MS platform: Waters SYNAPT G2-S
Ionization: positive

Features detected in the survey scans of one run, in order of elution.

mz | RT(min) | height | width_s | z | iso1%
365.144 | 14.17 | 2.4e2 | 2 | - | -
634.313 | 14.17 | 3.9e2 | 2 | - | -
679.316 | 14.17 | 2.9e2 | 2 | - | -
238.637 | 14.17 | 2.8e2 | 2 | - | -
170.126 | 14.17 | 2.7e2 | 1 | - | -
576.320 | 14.18 | 3.5e2 | 3 | - | -
360.189 | 14.18 | 2.4e2 | 8 | - | -
679.307 | 14.18 | 2.1e2 | 1 | - | -
572.306 | 14.18 | 3.7e2 | 2 | - | -
514.301 | 14.18 | 3.0e2 | 3 | - | -
581.323 | 14.18 | 2.0e2 | 3 | - | -
580.342 | 14.19 | 3.1e2 | 1 | - | -
326.211 | 14.19 | 2.1e2 | 1 | - | -
331.710 | 14.19 | 3.7e2 | 2 | - | -
515.295 | 14.19 | 2.4e2 | 4 | - | -
324.699 | 14.20 | 2.3e2 | 2 | - | -
301.669 | 14.20 | 2.0e2 | 1 | - | -
427.231 | 14.20 | 2.5e2 | 3 | - | -
388.170 | 14.20 | 3.1e2 | 3 | 1 | 31
486.259 | 14.20 | 2.3e2 | 1 | - | -
268.175 | 14.21 | 2.9e2 | 2 | - | -
342.714 | 14.21 | 3.0e2 | 2 | - | -
589.261 | 14.21 | 2.3e2 | 2 | - | -
98.974 | 14.21 | 3.1e2 | 5 | - | -
499.285 | 14.21 | 3.0e2 | 2 | - | -
559.309 | 14.22 | 3.3e2 | 3 | - | -
324.199 | 14.22 | 2.8e2 | 1 | - | -
427.224 | 14.22 | 2.3e2 | 1 | - | -
432.199 | 14.22 | 2.1e2 | 3 | - | -
171.145 | 14.22 | 2.2e2 | 3 | - | -
679.316 | 14.22 | 2.8e2 | 2 | - | -
326.208 | 14.22 | 2.7e2 | 4 | - | -
553.248 | 14.22 | 2.2e2 | 3 | - | -
489.251 | 14.23 | 2.5e2 | 1 | - | -
449.246 | 14.24 | 2.2e2 | 1 | - | -
310.203 | 14.24 | 2.0e2 | 3 | - | -
365.224 | 14.25 | 3.2e2 | 1 | - | -
402.727 | 14.25 | 2.7e2 | 2 | - | -
433.230 | 14.25 | 2.2e2 | 2 | - | -
548.232 | 14.26 | 2.5e2 | 3 | - | -
303.063 | 14.26 | 2.3e2 | 2 | - | -
308.698 | 14.26 | 2.1e2 | 2 | - | -
343.219 | 14.27 | 2.5e2 | 1 | - | -
432.195 | 14.27 | 2.1e2 | 2 | - | -
331.212 | 14.27 | 3.3e2 | 1 | - | -
492.275 | 14.27 | 3.0e2 | 2 | - | -
309.205 | 14.28 | 2.1e2 | 1 | - | -
59.060 | 14.28 | 2.6e2 | 2 | - | -
449.250 | 14.29 | 2.3e2 | 2 | - | -
326.213 | 14.29 | 2.4e2 | 1 | - | -
559.294 | 14.30 | 2.3e2 | 5 | - | -
221.025 | 14.30 | 4.3e2 | 5 | - | -
558.319 | 14.30 | 3.3e2 | 2 | 1 | 57
632.287 | 14.30 | 2.2e2 | 4 | - | -
175.623 | 14.30 | 2.8e2 | 3 | - | -
324.200 | 14.30 | 2.6e2 | 1 | - | -
679.312 | 14.30 | 2.5e2 | 1 | 1 | 63
301.671 | 14.30 | 2.3e2 | 5 | - | -
175.622 | 14.31 | 3.5e2 | 3 | - | -
198.157 | 14.31 | 3.2e2 | 1 | - | -
245.062 | 14.31 | 2.7e2 | 10 | - | -
362.196 | 14.31 | 2.6e2 | 4 | - | -
171.146 | 14.31 | 2.3e2 | 1 | - | -
332.207 | 14.31 | 2.7e2 | 2 | - | -
365.142 | 14.32 | 2.7e2 | 3 | - | -
309.204 | 14.32 | 2.2e2 | 3 | - | -
274.676 | 14.34 | 2.7e2 | 4 | - | -
325.151 | 14.34 | 4.1e2 | 9 | - | -
342.715 | 14.34 | 2.4e2 | 5 | - | -
504.268 | 14.34 | 2.3e2 | 3 | - | -
499.283 | 14.35 | 3.5e2 | 4 | - | -
448.241 | 14.35 | 2.7e2 | 3 | - | -
157.130 | 14.35 | 2.4e2 | 6 | - | -
310.201 | 14.35 | 2.1e2 | 4 | 2 | 63
515.281 | 14.35 | 2.8e2 | 3 | - | -
303.063 | 14.35 | 2.4e2 | 1 | - | -
447.262 | 14.36 | 3.0e2 | 9 | - | -
351.221 | 14.36 | 2.1e2 | 5 | - | -
224.171 | 14.37 | 2.2e2 | 1 | - | -
324.195 | 14.37 | 2.2e2 | 1 | - | -
688.140 | 14.37 | 4.0e2 | 2 | - | -
503.266 | 14.37 | 3.5e2 | 6 | - | -
514.301 | 14.37 | 2.7e2 | 1 | - | -
365.219 | 14.37 | 2.1e2 | 2 | - | -
245.639 | 14.37 | 2.1e2 | 1 | - | -
245.140 | 14.38 | 3.5e2 | 1 | - | -
331.711 | 14.38 | 2.4e2 | 2 | - | -
572.308 | 14.38 | 3.4e2 | 1 | - | -
449.250 | 14.38 | 2.4e2 | 2 | - | -
559.287 | 14.38 | 2.2e2 | 2 | - | -
449.243 | 14.39 | 2.5e2 | 1 | - | -
176.123 | 14.39 | 2.4e2 | 1 | - | -
388.174 | 14.39 | 2.3e2 | 3 | - | -
679.311 | 14.39 | 2.8e2 | 2 | - | -
581.323 | 14.39 | 2.9e2 | 2 | - | -
360.186 | 14.40 | 2.8e2 | 3 | - | -
445.228 | 14.40 | 3.3e2 | 1 | - | -
359.716 | 14.40 | 2.4e2 | 1 | - | -
129.100 | 14.40 | 2.2e2 | 1 | - | -
268.172 | 14.40 | 3.1e2 | 1 | - | -
364.728 | 14.40 | 2.4e2 | 2 | - | -
391.216 | 14.41 | 2.2e2 | 1 | - | -
512.266 | 14.42 | 2.5e2 | 5 | - | -
324.201 | 14.42 | 2.9e2 | 2 | - | -
410.257 | 14.42 | 2.7e2 | 3 | - | -
111.090 | 14.42 | 4.3e2 | 3 | - | -
448.244 | 14.42 | 4.3e2 | 3 | - | -
59.060 | 14.42 | 2.0e2 | 4 | - | -
268.174 | 14.43 | 3.3e2 | 2 | - | -
581.322 | 14.43 | 3.3e2 | 1 | - | -
572.303 | 14.43 | 2.7e2 | 3 | - | -
205.659 | 14.43 | 2.5e2 | 2 | - | -
326.210 | 14.43 | 2.0e2 | 6 | - | -
515.285 | 14.43 | 2.7e2 | 2 | - | -
486.288 | 14.43 | 2.4e2 | 3 | - | -
492.271 | 14.44 | 3.0e2 | 2 | - | -
309.203 | 14.44 | 3.0e2 | 4 | - | -
245.060 | 14.44 | 2.4e2 | 3 | - | -
446.220 | 14.44 | 2.3e2 | 1 | - | -
632.289 | 14.44 | 2.2e2 | 2 | 1 | 45
301.671 | 14.44 | 2.6e2 | 4 | - | -
581.331 | 14.45 | 3.3e2 | 3 | 1 | 32
512.272 | 14.45 | 3.2e2 | 1 | - | -
303.063 | 14.45 | 2.6e2 | 1 | - | -
599.335 | 14.45 | 2.1e2 | 1 | - | -
325.149 | 14.45 | 4.0e2 | 2 | - | -
432.192 | 14.46 | 2.0e2 | 1 | - | -
342.714 | 14.46 | 3.7e2 | 2 | - | -
489.302 | 14.46 | 2.4e2 | 1 | - | -
365.217 | 14.46 | 2.0e2 | 3 | - | -
245.140 | 14.47 | 3.0e2 | 3 | 2 | 38
679.312 | 14.47 | 2.6e2 | 2 | - | -
268.174 | 14.47 | 2.5e2 | 2 | - | -
283.104 | 14.47 | 2.4e2 | 1 | - | -
291.127 | 14.47 | 2.6e2 | 1 | - | -
157.130 | 14.47 | 2.3e2 | 2 | - | -
176.124 | 14.47 | 2.3e2 | 2 | - | -
360.189 | 14.47 | 2.7e2 | 2 | - | -
444.141 | 14.47 | 2.2e2 | 4 | - | -
245.062 | 14.48 | 2.8e2 | 2 | - | -
559.313 | 14.48 | 3.2e2 | 2 | 1 | 32
310.203 | 14.48 | 2.2e2 | 3 | - | -
559.307 | 14.49 | 3.4e2 | 1 | - | -
503.269 | 14.49 | 3.1e2 | 2 | - | -
514.301 | 14.49 | 2.3e2 | 2 | - | -
365.142 | 14.49 | 2.1e2 | 4 | - | -
330.197 | 14.49 | 2.0e2 | 2 | - | -
303.064 | 14.49 | 2.8e2 | 3 | - | -
324.199 | 14.50 | 4.1e2 | 1 | - | -
263.072 | 14.50 | 2.1e2 | 2 | - | -
688.142 | 14.50 | 3.0e2 | 5 | - | -
170.126 | 14.50 | 2.7e2 | 2 | - | -
432.186 | 14.50 | 2.1e2 | 2 | - | -
111.090 | 14.51 | 3.9e2 | 2 | - | -
342.715 | 14.51 | 3.0e2 | 3 | - | -
245.060 | 14.51 | 2.7e2 | 4 | - | -
559.293 | 14.51 | 2.6e2 | 2 | - | -
221.025 | 14.51 | 3.8e2 | 3 | - | -
599.331 | 14.51 | 2.1e2 | 2 | - | -
679.326 | 14.52 | 2.1e2 | 1 | - | -
492.274 | 14.52 | 2.5e2 | 3 | - | -
701.346 | 14.52 | 2.5e2 | 1 | - | -
268.172 | 14.53 | 2.8e2 | 1 | - | -
616.309 | 14.53 | 2.0e2 | 1 | - | -
446.155 | 14.53 | 2.0e2 | 1 | - | -
571.307 | 14.53 | 3.9e2 | 2 | - | -
365.221 | 14.53 | 2.1e2 | 2 | - | -
486.266 | 14.53 | 2.4e2 | 3 | - | -
324.196 | 14.53 | 2.3e2 | 4 | - | -
512.265 | 14.54 | 3.1e2 | 3 | - | -
351.223 | 14.54 | 2.3e2 | 3 | - | -
632.287 | 14.57 | 3.5e2 | 2 | - | -
245.142 | 14.57 | 2.4e2 | 3 | - | -
635.310 | 14.57 | 4.1e2 | 3 | - | -
301.670 | 14.57 | 3.5e2 | 7 | - | -
636.306 | 14.58 | 2.9e2 | 4 | - | -
679.320 | 14.58 | 2.1e2 | 2 | - | -
198.157 | 14.59 | 2.2e2 | 4 | - | -
268.174 | 14.59 | 3.3e2 | 3 | - | -
581.326 | 14.59 | 2.9e2 | 2 | - | -
572.298 | 14.59 | 2.4e2 | 2 | - | -
170.125 | 14.59 | 2.8e2 | 2 | - | -
332.210 | 14.60 | 3.3e2 | 2 | - | -
309.205 | 14.60 | 2.5e2 | 2 | - | -
274.675 | 14.60 | 3.8e2 | 3 | - | -
447.261 | 14.60 | 2.7e2 | 1 | - | -
303.063 | 14.60 | 2.5e2 | 1 | - | -
580.337 | 14.61 | 2.3e2 | 2 | - | -
325.150 | 14.61 | 3.8e2 | 3 | - | -
301.668 | 14.62 | 2.4e2 | 3 | - | -
129.100 | 14.62 | 2.4e2 | 3 | - | -
822.350 | 14.62 | 2.1e2 | 5 | - | -
448.249 | 14.62 | 4.0e2 | 2 | - | -
410.254 | 14.62 | 2.8e2 | 1 | - | -
279.163 | 14.62 | 2.3e2 | 1 | - | -
402.727 | 14.63 | 3.7e2 | 1 | - | -
559.291 | 14.63 | 2.8e2 | 2 | 1 | 32
342.717 | 14.63 | 2.6e2 | 1 | - | -
310.201 | 14.63 | 2.5e2 | 2 | - | -
445.224 | 14.63 | 2.6e2 | 2 | - | -
679.313 | 14.64 | 3.3e2 | 1 | - | -
326.209 | 14.64 | 2.5e2 | 1 | - | -
515.286 | 14.64 | 3.8e2 | 5 | - | -
342.713 | 14.64 | 3.0e2 | 2 | - | -
486.288 | 14.64 | 2.5e2 | 2 | - | -
353.234 | 14.64 | 2.0e2 | 2 | - | -
491.264 | 14.64 | 3.7e2 | 2 | - | -
245.061 | 14.64 | 3.1e2 | 4 | - | -
325.153 | 14.65 | 2.5e2 | 1 | - | -
548.234 | 14.66 | 3.4e2 | 2 | - | -
291.128 | 14.66 | 3.2e2 | 1 | - | -
326.206 | 14.67 | 2.4e2 | 1 | - | -
301.670 | 14.67 | 3.6e2 | 2 | - | -
309.203 | 14.67 | 2.8e2 | 2 | - | -
268.176 | 14.67 | 3.4e2 | 2 | - | -
342.715 | 14.67 | 3.0e2 | 2 | - | -
330.199 | 14.67 | 2.5e2 | 1 | - | -
360.189 | 14.67 | 2.0e2 | 1 | - | -
514.300 | 14.68 | 2.4e2 | 1 | - | -
701.341 | 14.68 | 3.0e2 | 2 | - | -
427.222 | 14.69 | 2.4e2 | 2 | - | -
324.199 | 14.70 | 3.3e2 | 6 | 2 | 40
245.141 | 14.70 | 2.1e2 | 2 | - | -
98.974 | 14.70 | 3.7e2 | 9 | - | -
411.731 | 14.70 | 2.4e2 | 2 | - | -
427.229 | 14.70 | 2.5e2 | 2 | - | -
194.114 | 14.70 | 2.0e2 | 2 | - | -
599.332 | 14.71 | 2.1e2 | 1 | - | -
581.324 | 14.71 | 2.1e2 | 5 | - | -
559.298 | 14.72 | 3.6e2 | 2 | - | -
632.289 | 14.72 | 2.2e2 | 3 | - | -
238.638 | 14.72 | 2.6e2 | 2 | - | -
559.288 | 14.72 | 2.2e2 | 2 | - | -
343.215 | 14.73 | 2.1e2 | 2 | - | -
170.123 | 14.73 | 3.0e2 | 1 | - | -
448.240 | 14.73 | 2.4e2 | 1 | - | -
512.268 | 14.73 | 3.0e2 | 2 | - | -
492.272 | 14.73 | 2.3e2 | 2 | - | -
388.170 | 14.74 | 2.5e2 | 2 | - | -
448.246 | 14.75 | 4.3e2 | 2 | - | -
170.126 | 14.75 | 3.3e2 | 4 | - | -
514.306 | 14.75 | 2.1e2 | 3 | - | -
308.699 | 14.75 | 2.9e2 | 2 | - | -
263.071 | 14.75 | 2.4e2 | 10 | - | -
301.673 | 14.76 | 2.2e2 | 5 | - | -
268.175 | 14.76 | 3.7e2 | 2 | - | -
635.306 | 14.76 | 2.6e2 | 5 | - | -
499.288 | 14.78 | 2.4e2 | 3 | - | -
291.134 | 14.78 | 2.4e2 | 4 | - | -
245.063 | 14.79 | 3.2e2 | 6 | - | -
171.146 | 14.79 | 2.2e2 | 8 | - | -
129.100 | 14.79 | 2.4e2 | 1 | - | -
580.339 | 14.79 | 2.2e2 | 8 | - | -
589.259 | 14.79 | 2.0e2 | 5 | - | -
310.202 | 14.79 | 4.2e2 | 1 | 2 | 23
402.725 | 14.80 | 3.2e2 | 6 | - | -
364.726 | 14.80 | 3.2e2 | 1 | - | -
549.219 | 14.81 | 2.6e2 | 1 | - | -
59.060 | 14.81 | 2.2e2 | 7 | - | -
342.715 | 14.81 | 3.9e2 | 1 | - | -
559.310 | 14.81 | 3.3e2 | 2 | - | -
245.141 | 14.81 | 2.3e2 | 2 | - | -
303.065 | 14.82 | 2.9e2 | 1 | - | -
365.227 | 14.82 | 2.7e2 | 1 | 2 | 35
492.267 | 14.82 | 2.3e2 | 1 | - | -
589.260 | 14.82 | 2.1e2 | 6 | - | -
599.338 | 14.83 | 2.1e2 | 1 | - | -
353.240 | 14.83 | 2.2e2 | 2 | - | -
514.301 | 14.83 | 2.6e2 | 2 | - | -
245.137 | 14.84 | 2.4e2 | 3 | - | -
325.153 | 14.84 | 2.0e2 | 2 | - | -
632.291 | 14.84 | 2.6e2 | 2 | - | -
477.253 | 14.84 | 2.1e2 | 3 | - | -
701.344 | 14.85 | 3.0e2 | 2 | - | -
129.100 | 14.85 | 2.6e2 | 5 | - | -
176.123 | 14.86 | 2.0e2 | 2 | - | -
170.126 | 14.86 | 3.4e2 | 4 | - | -
279.166 | 14.86 | 2.7e2 | 2 | - | -
245.061 | 14.86 | 3.3e2 | 3 | - | -
332.209 | 14.86 | 3.1e2 | 2 | - | -
559.294 | 14.87 | 2.9e2 | 2 | - | -
343.217 | 14.87 | 2.9e2 | 2 | - | -
402.722 | 14.87 | 2.4e2 | 1 | - | -
448.250 | 14.87 | 2.3e2 | 5 | - | -
342.711 | 14.88 | 3.6e2 | 1 | - | -
364.728 | 14.88 | 2.3e2 | 1 | - | -
513.273 | 14.88 | 2.1e2 | 1 | - | -
635.306 | 14.88 | 3.0e2 | 6 | - | -
486.288 | 14.88 | 2.3e2 | 6 | - | -
571.310 | 14.89 | 3.2e2 | 2 | - | -
701.349 | 14.89 | 2.4e2 | 6 | - | -
303.063 | 14.89 | 2.4e2 | 5 | - | -
301.671 | 14.90 | 3.7e2 | 2 | - | -
205.156 | 14.90 | 3.0e2 | 2 | - | -
205.663 | 14.90 | 2.7e2 | 2 | - | -
309.204 | 14.91 | 3.8e2 | 3 | - | -
679.321 | 14.91 | 2.7e2 | 1 | - | -
343.214 | 14.91 | 2.4e2 | 2 | - | -
679.314 | 14.91 | 3.6e2 | 6 | - | -
170.127 | 14.91 | 3.6e2 | 1 | - | -
303.066 | 14.91 | 2.6e2 | 1 | - | -
548.234 | 14.92 | 3.8e2 | 1 | - | -
365.219 | 14.92 | 3.0e2 | 2 | - | -
512.262 | 14.92 | 2.4e2 | 2 | - | -
514.305 | 14.92 | 2.3e2 | 2 | - | -
175.621 | 14.92 | 3.7e2 | 1 | - | -
245.140 | 14.92 | 2.2e2 | 2 | - | -
309.200 | 14.93 | 3.4e2 | 2 | - | -
599.332 | 14.93 | 2.3e2 | 3 | - | -
332.210 | 14.93 | 2.1e2 | 2 | - | -
351.222 | 14.93 | 2.6e2 | 2 | - | -
308.226 | 14.93 | 2.2e2 | 2 | - | -
581.323 | 14.93 | 3.3e2 | 4 | - | -
512.269 | 14.94 | 3.3e2 | 1 | - | -
448.245 | 14.94 | 3.2e2 | 4 | - | -
245.063 | 14.94 | 2.6e2 | 2 | - | -
365.226 | 14.94 | 2.4e2 | 1 | - | -
373.733 | 14.95 | 2.2e2 | 1 | - | -
98.974 | 14.95 | 4.3e2 | 3 | - | -
158.993 | 14.96 | 2.4e2 | 1 | - | -
343.219 | 14.96 | 2.1e2 | 5 | - | -
324.700 | 14.96 | 2.0e2 | 3 | - | -
245.061 | 14.97 | 3.4e2 | 4 | - | -
111.091 | 14.97 | 3.3e2 | 2 | - | -
274.675 | 14.97 | 2.2e2 | 1 | - | -
402.724 | 14.98 | 3.4e2 | 5 | - | -
515.289 | 14.98 | 3.7e2 | 5 | - | -
559.301 | 14.98 | 2.3e2 | 2 | - | -
263.070 | 14.98 | 2.2e2 | 4 | - | -
486.286 | 15.00 | 2.4e2 | 3 | - | -
279.163 | 15.01 | 3.0e2 | 3 | - | -
634.311 | 15.02 | 3.3e2 | 3 | - | -
486.291 | 15.02 | 2.3e2 | 4 | - | -
448.246 | 15.02 | 2.8e2 | 2 | - | -
512.264 | 15.02 | 2.5e2 | 5 | - | -
245.139 | 15.02 | 2.2e2 | 1 | - | -
274.677 | 15.02 | 3.7e2 | 3 | - | -
559.291 | 15.02 | 3.4e2 | 2 | 1 | 38
98.974 | 15.03 | 3.6e2 | 2 | - | -
599.336 | 15.03 | 3.5e2 | 2 | - | -
353.237 | 15.03 | 2.3e2 | 7 | - | -
679.320 | 15.03 | 3.2e2 | 1 | 1 | 33
111.090 | 15.04 | 3.6e2 | 9 | - | -
571.306 | 15.04 | 2.3e2 | 4 | - | -
170.124 | 15.04 | 2.6e2 | 2 | - | -
310.201 | 15.05 | 3.2e2 | 1 | - | -
553.187 | 15.05 | 2.5e2 | 2 | - | -
205.661 | 15.05 | 2.3e2 | 4 | - | -
359.716 | 15.05 | 2.3e2 | 1 | - | -
403.226 | 15.06 | 3.2e2 | 2 | - | -
402.725 | 15.06 | 3.1e2 | 1 | - | -
559.293 | 15.06 | 2.5e2 | 2 | - | -
342.719 | 15.06 | 2.4e2 | 2 | - | -
343.219 | 15.06 | 2.3e2 | 4 | - | -
515.287 | 15.07 | 3.9e2 | 5 | - | -
589.256 | 15.07 | 3.6e2 | 1 | 1 | 30
332.210 | 15.07 | 3.5e2 | 2 | - | -
448.249 | 15.07 | 3.3e2 | 1 | - | -
701.350 | 15.07 | 2.1e2 | 2 | - | -
303.063 | 15.07 | 2.3e2 | 3 | - | -
263.073 | 15.07 | 2.1e2 | 2 | - | -
291.130 | 15.08 | 3.1e2 | 2 | - | -
545.328 | 15.08 | 2.1e2 | 2 | - | -
129.099 | 15.08 | 2.4e2 | 1 | - | -
447.265 | 15.08 | 2.4e2 | 2 | - | -
176.123 | 15.09 | 2.2e2 | 2 | - | -
581.327 | 15.09 | 4.0e2 | 2 | - | -
402.726 | 15.09 | 3.6e2 | 1 | - | -
427.216 | 15.10 | 2.1e2 | 3 | - | -
309.203 | 15.10 | 4.0e2 | 2 | - | -
245.060 | 15.10 | 3.1e2 | 3 | - | -
701.343 | 15.10 | 2.8e2 | 2 | - | -
402.725 | 15.11 | 4.2e2 | 1 | - | -
581.320 | 15.11 | 2.8e2 | 1 | - | -
559.290 | 15.11 | 3.2e2 | 2 | - | -
513.266 | 15.11 | 2.8e2 | 2 | - | -
323.190 | 15.11 | 2.3e2 | 1 | - | -
411.727 | 15.11 | 2.0e2 | 1 | - | -
364.726 | 15.12 | 2.5e2 | 1 | - | -
549.236 | 15.12 | 2.2e2 | 1 | - | -
343.217 | 15.12 | 3.9e2 | 2 | - | -
599.333 | 15.12 | 2.6e2 | 4 | - | -
351.221 | 15.12 | 2.2e2 | 2 | - | -
279.087 | 15.13 | 2.7e2 | 1 | - | -
176.124 | 15.13 | 2.1e2 | 2 | - | -
171.110 | 15.14 | 2.3e2 | 1 | - | -
111.091 | 15.14 | 3.4e2 | 2 | - | -
512.267 | 15.14 | 3.2e2 | 2 | - | -
559.305 | 15.14 | 2.4e2 | 1 | - | -
291.132 | 15.14 | 4.1e2 | 2 | - | -
581.320 | 15.15 | 2.7e2 | 2 | - | -
353.237 | 15.15 | 2.2e2 | 2 | - | -
513.297 | 15.15 | 4.2e2 | 3 | - | -
365.222 | 15.15 | 3.6e2 | 2 | - | -
581.327 | 15.15 | 3.5e2 | 4 | - | -
514.301 | 15.15 | 2.5e2 | 1 | - | -
558.304 | 15.16 | 3.0e2 | 2 | - | -
308.228 | 15.16 | 2.0e2 | 3 | - | -
301.672 | 15.16 | 3.3e2 | 2 | - | -
364.730 | 15.16 | 3.3e2 | 2 | 1 | 33
